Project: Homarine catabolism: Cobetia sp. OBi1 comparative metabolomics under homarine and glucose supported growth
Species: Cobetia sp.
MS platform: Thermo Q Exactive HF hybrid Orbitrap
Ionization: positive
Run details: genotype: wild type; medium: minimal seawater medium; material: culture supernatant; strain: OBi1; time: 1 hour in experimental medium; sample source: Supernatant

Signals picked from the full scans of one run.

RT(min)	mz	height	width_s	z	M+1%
13.22	378.904	2.4e4	81	-	-
13.22	387.939	2.4e4	18	-	-
13.22	314.147	1.8e4	17	-	-
13.23	71.061	1.5e5	21	-	-
13.23	305.990	2.5e4	15	-	-
13.23	300.929	1.7e4	11	-	-
13.23	121.029	1.7e4	93	-	-
13.25	524.905	2.3e4	16	-	-
13.25	288.995	2.2e4	18	-	-
13.26	86.061	1.1e5	47	-	-
13.26	216.096	2.4e4	15	-	-
13.26	602.882	2.1e4	14	-	-
13.26	397.399	2.0e4	12	-	-
13.28	470.941	6.4e4	12	-	-
13.28	93.041	4.8e4	111	-	-
13.28	286.958	1.7e4	15	-	-
13.28	721.507	1.7e4	30	-	-
13.30	348.050	7.6e4	13	-	-
13.30	60.067	5.1e4	423	-	-
13.30	262.939	4.3e4	14	-	-
13.30	321.968	4.2e4	16	-	-
13.30	268.947	4.2e4	17	-	-
13.30	485.065	3.2e4	14	-	-
13.30	465.986	2.6e4	11	-	-
13.30	542.915	1.9e4	18	-	-
13.30	284.921	1.8e4	17	-	-
13.31	364.028	9.3e4	14	1	14
13.31	323.002	2.2e4	13	-	-
13.33	362.994	2.9e4	16	-	-
13.33	321.103	2.8e4	12	-	-
13.33	347.016	2.6e4	15	-	-
13.33	448.959	2.5e4	12	-	-
13.33	156.102	1.8e4	29	-	-
13.33	307.024	1.7e4	12	-	-
13.35	270.041	2.6e4	17	-	-
13.35	128.107	1.7e4	71	-	-
13.36	286.249	2.8e4	48	-	-
13.41	117.114	1.5e5	4	-	-
13.41	75.101	1.5e5	70	-	-
13.41	112.087	1.3e5	5	-	-
